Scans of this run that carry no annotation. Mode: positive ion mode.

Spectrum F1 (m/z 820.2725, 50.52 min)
```
183.9967	100;
505.1434	79;
743.2773	70;
761.5370	46;
504.1317	45;
757.2798	37;
503.1339	31;
431.1699	30;
802.6750	29;
281.0333	23;
447.0417	22;
760.6635	18;
637.6149	18;
430.0896	18;
357.1521	17;
429.2080	17;
445.2105	16;
355.1129	15;
801.7562	12;
678.7089	12;
282.1228	11;
521.2175	11;
371.1558	11;
283.0228	10;
742.3344	10;
373.1670	9;
635.7073	8;
356.1024	8
```

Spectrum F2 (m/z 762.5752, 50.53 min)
```
184.0723	100;
186.0766	35;
185.0759	33;
621.4818	27;
164.0074	13;
120.9656	9;
187.0800	8;
599.4996	6;
313.2719	4;
124.9992	4
```

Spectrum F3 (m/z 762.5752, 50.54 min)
```
621.5474	100;
719.5006	97;
184.0087	48;
184.9746	21;
186.0006	19;
639.5544	5;
187.0458	4
```

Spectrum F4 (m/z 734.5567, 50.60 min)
```
183.9787	100;
184.9724	28;
186.0023	10
```

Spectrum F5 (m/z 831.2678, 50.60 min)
```
647.4965	100;
146.9810	86;
648.5007	47;
184.0721	47;
625.5151	16;
771.4896	9;
626.5174	8;
339.2875	8;
772.4918	5;
489.2325	5
```

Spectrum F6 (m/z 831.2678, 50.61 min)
```
771.6144	100;
772.5751	48;
647.5913	15;
648.6140	8
```

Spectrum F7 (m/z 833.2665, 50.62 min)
```
773.5710	100;
184.0207	82;
774.5730	26;
772.5803	17;
649.6244	12;
814.6201	10;
648.5834	9;
815.6135	7;
355.0373	5;
627.6257	5;
647.5818	5
```

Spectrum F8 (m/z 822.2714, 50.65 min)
```
183.9823	100;
762.5626	62;
804.6265	51;
745.1965	47;
505.1318	31;
763.5702	29;
507.1571	25;
506.1830	23;
431.1490	20;
605.6693	20;
638.5542	20;
759.3530	19;
803.6281	19;
637.6366	16;
283.0339	13;
504.1378	12;
625.5382	12;
185.0280	12;
373.1040	10;
758.5682	10;
281.1246	10;
523.2067	8;
430.2113	8;
449.2555	8;
639.4974	7;
433.1667	7;
432.1434	7;
650.5846	7
```

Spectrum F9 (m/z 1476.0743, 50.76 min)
```
758.7086	100;
759.6598	81;
942.8723	75;
718.6476	54;
941.7163	48;
732.7087	23;
760.7381	18;
717.6714	11;
1417.2410	9;
744.7228	9;
772.5389	6;
861.8574	6;
924.6882	6;
699.7705	5;
883.6918	5;
720.0073	4;
944.7915	4
```

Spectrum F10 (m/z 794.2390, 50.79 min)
```
184.0721	100;
185.0757	14
```

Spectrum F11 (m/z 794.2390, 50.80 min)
```
652.5973	100;
653.6006	66;
745.1805	36;
759.1404	24;
184.0047	22;
625.6776	14;
505.1825	13;
507.1168	12;
651.6077	12;
506.2174	8;
744.2687	7;
735.2585	7;
431.1351	6;
776.5251	5;
283.1405	4;
775.6740	4;
504.1631	4;
447.2138	4
```

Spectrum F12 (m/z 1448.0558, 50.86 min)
```
758.7120	100;
690.7787	33;
704.7067	29;
835.4874	24;
751.7341	21;
843.9619	19;
590.5367	17;
718.7402	15;
1389.2018	13;
755.5106	13;
689.6906	11;
874.6647	9;
545.7153	8;
598.7064	7;
1430.0494	5;
732.5916	4
```

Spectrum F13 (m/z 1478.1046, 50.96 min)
```
758.6438	100;
720.6243	83;
772.6487	12;
734.6180	12;
941.7646	6;
1419.2529	5;
903.6830	5
```

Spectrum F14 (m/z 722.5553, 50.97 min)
```
184.0722	100;
185.0759	22;
186.0767	10;
146.9810	9
```

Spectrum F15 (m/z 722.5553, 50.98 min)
```
184.0294	100;
598.6063	42;
185.0521	31;
362.2897	14;
186.0245	12;
364.2731	8;
704.6426	5
```

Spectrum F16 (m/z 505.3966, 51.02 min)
```
487.5410	100;
460.1590	55;
184.0749	25;
417.2018	20;
446.3304	19;
488.4763	14;
497.2220	13;
283.1201	10;
282.1036	9;
447.3182	8;
461.1872	7;
462.3672	7;
169.1187	7;
445.4113	6;
258.2602	6;
434.4621	6;
281.0483	5;
342.9983	5;
416.0510	5;
207.1044	5;
267.2299	5;
428.2635	5;
321.3425	5;
221.1162	4;
264.3111	4;
421.7685	4
```

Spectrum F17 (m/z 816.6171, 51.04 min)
```
758.5941	100;
675.5610	40;
631.6277	26
```

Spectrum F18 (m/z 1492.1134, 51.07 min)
```
759.6388	100;
733.6409	86;
758.6691	63;
760.6606	62;
734.6106	58;
732.6113	51;
773.6575	15;
747.7625	13;
1433.2476	11;
774.7084	11;
748.7260	7;
772.7324	7;
942.7986	6;
746.6099	6;
916.7594	6
```

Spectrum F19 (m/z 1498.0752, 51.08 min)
```
792.7159	100;
1118.8422	71;
1119.6044	53;
781.8040	39;
707.9004	35;
740.7186	33;
766.7352	28;
1439.1028	26;
758.7854	23;
782.8152	20;
763.7817	18;
1479.9943	18;
746.7262	16;
681.4468	15;
708.8400	15;
721.7626	15;
806.9569	14;
706.6926	14;
772.7426	14;
765.7971	12;
778.1393	12;
820.1570	11;
762.7322	11;
852.8448	10;
773.7919	9;
898.7058	9;
682.5250	7;
556.5253	7
```

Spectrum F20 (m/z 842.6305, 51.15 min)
```
184.0722	100;
207.0515	14;
657.5688	11;
305.9790	5
```

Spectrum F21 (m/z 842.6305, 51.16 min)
```
657.6544	100;
784.6426	35;
701.6388	22;
656.6439	16;
655.6787	10;
783.5997	9;
184.0099	6;
824.7081	5
```

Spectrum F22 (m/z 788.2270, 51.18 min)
```
184.0722	100;
647.4965	29;
185.0758	29;
186.0766	19;
164.0073	12;
745.4725	8;
625.5143	5;
120.9655	5
```

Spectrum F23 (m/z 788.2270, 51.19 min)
```
647.5807	100;
745.5671	97;
184.0391	46;
603.6254	24;
185.0107	17;
186.0260	12;
665.6847	7;
770.6522	7;
744.7373	7;
646.5535	7;
728.5477	7;
371.1156	5;
445.1358	5;
355.0769	4
```

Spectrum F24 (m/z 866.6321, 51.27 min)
```
681.6742	100;
781.7415	12;
848.6869	11;
808.8539	7;
807.5975	5;
806.7821	5
```

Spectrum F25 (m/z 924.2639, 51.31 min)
```
889.2552	100;
429.1941	65;
355.2229	55;
577.2172	23;
865.6935	19;
907.1147	19;
478.4544	17;
445.2517	11;
371.1338	9;
251.0751	9;
593.2291	8;
836.6837	8;
470.2820	8;
552.3631	8;
864.5153	7;
526.5543	7;
739.7566	7;
666.7722	7;
781.3542	6;
281.0859	6;
509.5078	6;
637.2308	6;
550.5439	5;
341.1994	5;
358.9287	5;
651.2260	5;
642.7909	4;
266.9765	4
```

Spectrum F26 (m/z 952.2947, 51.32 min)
```
429.0974	100;
355.0497	71;
889.3695	39;
371.1786	25;
503.1350	22;
445.1907	21;
281.1581	20;
341.1048	19;
888.5803	12;
519.1084	8;
267.0267	7;
430.0583	6;
806.7218	5;
651.3325	5
```

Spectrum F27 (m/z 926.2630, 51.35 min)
```
891.3584	100;
429.1470	45;
430.1552	41;
890.6339	26;
372.1193	19;
780.6633	12;
880.9408	11;
908.6366	10;
371.1582	10;
445.1195	9;
356.0424	7;
686.1791	7;
431.1512	7;
342.9661	6;
795.6407	6;
583.9230	6;
357.1909	6;
504.2235	6;
542.4628	6;
889.6484	6;
464.1870	5;
668.8842	4;
266.9106	4;
867.5374	4
```

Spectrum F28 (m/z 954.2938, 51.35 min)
```
431.1147	100;
891.2531	91;
429.1570	90;
430.2014	76;
355.0668	67;
357.0632	46;
371.2369	46;
356.0439	28;
266.9205	24;
447.1677	20;
503.5606	18;
445.2497	17;
268.0057	16;
630.5825	16;
521.1382	15;
520.0972	14;
504.4924	13;
669.3535	13;
372.2103	12;
282.1091	12;
342.7771	11;
446.2345	11;
756.6378	11;
781.5681	11;
874.7662	11;
330.1985	11;
890.4833	10;
612.7841	10
```

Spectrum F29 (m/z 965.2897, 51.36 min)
```
782.7009	100;
946.7828	45;
683.5173	34;
664.6286	32;
931.0452	32;
947.9265	31;
921.7601	31;
889.7136	30;
240.2692	25;
935.4939	21;
917.8873	18;
347.9998	18;
618.4691	18;
703.6946	17;
748.8053	16;
706.7422	14;
876.7388	13;
535.3693	12;
839.8467	12;
707.4453	12;
705.8766	10;
692.6256	10;
926.9604	9;
628.8076	8;
949.1544	8;
269.1474	7;
933.9708	7;
807.6354	5
```

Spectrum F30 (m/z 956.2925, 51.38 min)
```
431.0846	100;
893.2904	90;
357.2312	64;
613.6594	39;
430.1442	38;
433.2333	34;
447.2319	34;
429.0917	31;
892.5461	27;
371.1354	23;
631.6309	21;
355.2892	21;
281.0403	19;
432.2537	18;
646.5374	18;
356.0603	17;
446.0533	15;
507.2224	15;
938.6003	15;
375.1465	13;
758.7251	12;
267.0137	12;
581.1418	12;
283.2252	10;
788.7032	9;
373.1896	9;
341.9691	9;
268.9510	8
```

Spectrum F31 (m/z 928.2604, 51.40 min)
```
893.2767	100;
357.1454	23;
446.2881	21;
431.2188	21;
504.1129	18;
354.9932	16;
869.6677	15;
433.1235	15;
867.5173	15;
448.2163	15;
743.6583	14;
766.7529	14;
604.6187	13;
671.2393	13;
911.4810	12;
910.6559	11;
429.4529	11;
300.0855	11;
447.2138	8;
804.7595	8;
215.1165	8;
202.1089	7;
357.7761	6;
374.6989	6;
503.2226	6;
380.0658	6;
891.8121	5;
745.6072	5
```

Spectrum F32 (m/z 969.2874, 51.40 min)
```
713.2753	100;
359.2780	94;
415.2168	85;
699.2292	66;
692.7166	58;
387.3252	54;
911.9061	52;
923.0668	52;
781.5591	52;
770.9767	48;
283.0165	45;
726.8185	42;
787.4652	42;
821.2357	42;
707.4015	38;
341.1660	24;
891.6650	22;
952.0454	21;
734.8789	19
```

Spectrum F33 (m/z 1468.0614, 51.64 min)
```
748.6288	100;
1409.2426	75;
735.7511	68;
734.7428	68;
722.7307	66;
720.7245	55;
747.7835	48;
746.8162	38;
919.9019	27;
736.6938	21;
706.8307	20;
760.7807	20;
762.8577	19;
708.8379	19;
758.8346	18;
733.8643	18;
904.8225	17;
821.6470	17;
761.8301	16;
918.7267	12;
721.7028	12;
1408.2039	12;
930.7725	11;
808.9137	10;
916.6400	10;
806.6326	10;
759.7495	10;
732.7902	9
```

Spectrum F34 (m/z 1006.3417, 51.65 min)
```
988.0544	100;
988.9521	98;
946.3462	76;
824.0674	69;
696.7089	67;
520.5946	53;
784.5677	52;
921.4811	51;
665.6255	49;
937.9594	48;
822.8354	45;
663.2589	43;
398.1326	43;
422.1821	39;
826.6431	38;
738.6475	35;
836.8131	35;
830.9911	31;
948.8523	30;
969.8286	30;
511.6845	28;
976.8308	27;
374.0882	27;
734.8854	26;
467.2274	24;
917.8148	23;
806.7026	21;
880.8855	21
```

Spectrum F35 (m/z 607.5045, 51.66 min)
```
279.2245	100;
551.3440	30;
589.6306	16;
309.2196	5;
590.5724	5
```

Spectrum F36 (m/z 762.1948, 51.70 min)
```
184.0013	100;
185.0096	31;
185.9995	27;
621.6057	18;
373.0604	17;
371.0571	14;
355.0700	13;
719.5273	11;
357.0598	10;
372.0610	7;
355.9983	6
```

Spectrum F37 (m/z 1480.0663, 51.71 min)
```
722.6509	100;
759.7787	97;
721.6218	93;
760.6343	74;
761.6223	53;
723.6509	37;
758.6464	36;
720.6356	24;
774.7516	17;
748.6893	14;
773.8471	14;
735.6479	13;
749.7045	11;
775.7585	10;
736.6841	10;
747.6740	9;
905.7452	8;
734.7412	8;
904.5339	6;
733.7310	6;
737.8619	6;
1421.9408	5;
1422.5544	5;
941.7845	5;
772.8345	4
```

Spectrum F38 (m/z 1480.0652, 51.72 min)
```
721.5919	100;
759.6726	99;
760.6144	76;
758.6128	59;
720.6788	55;
722.6055	41;
773.6089	17;
735.6211	15;
774.5674	11;
734.8699	11;
1421.1866	10;
772.6494	9;
942.9711	9;
748.6971	9;
732.6636	6;
736.6854	6;
904.7743	5;
746.6124	5
```

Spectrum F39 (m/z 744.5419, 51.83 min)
```
603.5944	100;
685.5505	15;
575.5690	15;
602.6212	14;
184.0297	13;
601.5957	8;
684.5415	8
```

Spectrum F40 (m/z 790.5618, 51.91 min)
```
605.6300	100;
184.0233	49;
649.6069	40;
550.3908	7;
732.6011	5
```

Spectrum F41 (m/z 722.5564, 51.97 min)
```
184.0722	100;
185.0759	25;
186.0767	11
```

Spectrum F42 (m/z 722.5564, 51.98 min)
```
183.9660	100;
184.9377	32;
185.9473	14;
598.5281	5
```

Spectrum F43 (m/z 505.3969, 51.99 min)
```
487.4711	100;
282.9858	99;
460.3825	79;
417.1263	73;
281.1238	52;
282.1279	32;
343.0166	23;
445.3670	18;
496.7823	15;
221.1295	12;
342.0621	11;
184.0858	11;
407.2304	11;
223.1480	10;
461.4732	9;
463.5559	9;
446.2950	8;
486.4000	7;
447.4338	7;
385.4387	7;
391.3323	7;
416.1811	6;
311.2784	6;
222.1122	6;
284.1919	6;
439.7641	6;
442.4586	6;
448.4469	5
```

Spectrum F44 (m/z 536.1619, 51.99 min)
```
299.0603	100;
281.0498	79;
149.0441	58;
415.0348	49;
344.9747	24;
359.0269	16;
221.0832	14;
167.0545	13;
341.0162	11;
223.0624	11;
326.9640	7;
239.0937	7;
147.0649	5;
225.0417	4
```

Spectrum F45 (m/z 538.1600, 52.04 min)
```
521.1221	100;
505.1364	38;
283.0362	12;
281.0473	8;
282.0274	4;
521.7338	4
```

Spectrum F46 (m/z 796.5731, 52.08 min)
```
753.5533	100;
184.0422	27;
655.6053	24;
673.6023	9;
737.5327	6;
412.3056	6
```

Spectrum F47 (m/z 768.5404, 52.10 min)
```
627.6006	100;
709.5183	65;
626.6493	14;
585.5402	12;
183.9927	11;
625.5955	6
```

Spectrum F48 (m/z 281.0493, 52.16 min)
```
281.0499	100;
265.0185	13;
266.9979	3
```

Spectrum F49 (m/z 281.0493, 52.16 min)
```
263.2129	100;
245.2958	46;
149.1050	16;
235.1610	14;
262.2928	14;
221.1158	12;
225.2109	8;
165.1555	8;
239.2332	7;
251.9346	7;
169.0940	6;
112.9083	6;
219.2301	6;
266.1001	6;
265.0418	6;
185.1837	5;
211.1683	5;
155.1518	5;
207.0352	4;
220.0878	4;
122.1449	4
```

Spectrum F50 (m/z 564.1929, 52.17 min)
```
546.5393	100;
519.3612	56;
547.4298	47;
545.6077	36;
346.1400	31;
518.7006	23;
265.2480	22;
504.5676	21;
183.1112	15;
489.5271	15;
487.4167	12;
251.2188	12;
236.9908	10;
225.2397	10;
123.1335	10;
281.1135	10;
233.1653	9;
313.2776	9;
503.1437	9;
477.8829	8;
534.6413	8;
444.9977	8;
528.6232	8;
394.2415	7;
334.4116	7;
554.8609	7;
266.2804	7;
390.3840	7
```

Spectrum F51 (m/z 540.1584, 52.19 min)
```
301.0572	100;
283.0468	79;
149.0440	67;
419.0306	55;
151.0407	49;
303.0550	39;
302.0577	31;
285.0439	31;
299.0598	28;
284.0468	28;
300.0602	27;
282.0499	22;
346.9722	21;
417.0320	20;
281.0494	20;
348.9693	19;
418.0312	18;
150.0430	18;
361.0239	13;
363.0218	12;
167.0544	12;
347.9723	11;
343.0126	11;
223.0790	10;
169.0509	9;
345.0130	9;
225.0582	9;
362.0234	7
```

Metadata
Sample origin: Mus musculus
Mass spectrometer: LTQ Orbitrap Velos Pro
Study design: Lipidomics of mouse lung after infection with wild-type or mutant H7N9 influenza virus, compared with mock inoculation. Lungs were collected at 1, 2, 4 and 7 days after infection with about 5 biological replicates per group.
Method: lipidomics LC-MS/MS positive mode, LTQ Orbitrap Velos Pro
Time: 4 days
Material: lung
Title: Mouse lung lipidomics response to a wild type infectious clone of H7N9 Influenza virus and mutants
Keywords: omics, lipidomics, H7N9
MassIVE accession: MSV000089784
